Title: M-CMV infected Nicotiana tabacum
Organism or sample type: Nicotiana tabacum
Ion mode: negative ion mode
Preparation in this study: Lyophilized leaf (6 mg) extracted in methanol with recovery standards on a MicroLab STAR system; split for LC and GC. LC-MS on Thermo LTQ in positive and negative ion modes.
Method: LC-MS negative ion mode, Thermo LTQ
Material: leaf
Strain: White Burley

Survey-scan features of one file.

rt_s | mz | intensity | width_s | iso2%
33 | 190.9 | 6.6e4 | 2 | -
33 | 173.0 | 2.8e4 | 3 | -
35 | 133.0 | 1.3e6 | 3 | -
35 | 194.9 | 1.6e5 | 2 | 9
35 | 117.0 | 6.4e4 | 2 | -
35 | 275.1 | 4.9e4 | 3 | -
35 | 230.8 | 4.5e4 | 2 | -
35 | 115.1 | 2.9e4 | 3 | -
35 | 266.8 | 2.7e4 | 4 | -
35 | 259.0 | 2.7e4 | 2 | -
35 | 274.0 | 1.3e4 | 3 | -
35 | 203.0 | 1.0e4 | 2 | -
35 | 101.1 | 6.9e3 | 3 | -
36 | 144.9 | 8.2e4 | 3 | -
36 | 103.0 | 4.6e4 | 3 | -
36 | 357.0 | 1.5e4 | 3 | -
37 | 146.0 | 2.3e5 | 2 | 2
37 | 132.1 | 1.7e5 | 1 | -
37 | 333.1 | 3.4e4 | 2 | -
37 | 244.0 | 2.4e4 | 2 | -
37 | 277.1 | 1.0e4 | 1 | -
37 | 430.9 | 9.3e3 | 2 | -
37 | 306.9 | 8.2e3 | 2 | -
37 | 272.8 | 8.1e3 | 2 | -
37 | 97.0 | 4.5e5 | 2 | 29
37 | 135.0 | 2.7e5 | 2 | -
37 | 191.0 | 2.2e5 | 2 | 3
37 | 208.9 | 8.7e4 | 2 | -
37 | 81.0 | 5.6e4 | 2 | -
37 | 105.1 | 2.6e4 | 2 | -
37 | 175.0 | 2.5e4 | 2 | -
37 | 83.1 | 1.8e4 | 2 | -
37 | 182.0 | 1.7e4 | 2 | -
37 | 171.0 | 1.1e4 | 4 | -
37 | 270.9 | 1.1e4 | 2 | -
37 | 327.0 | 1.0e4 | 2 | -
37 | 279.0 | 1.0e4 | 3 | 27
37 | 401.0 | 9.1e3 | 1 | -
37 | 268.9 | 8.6e3 | 2 | -
37 | 201.1 | 8.3e3 | 2 | -
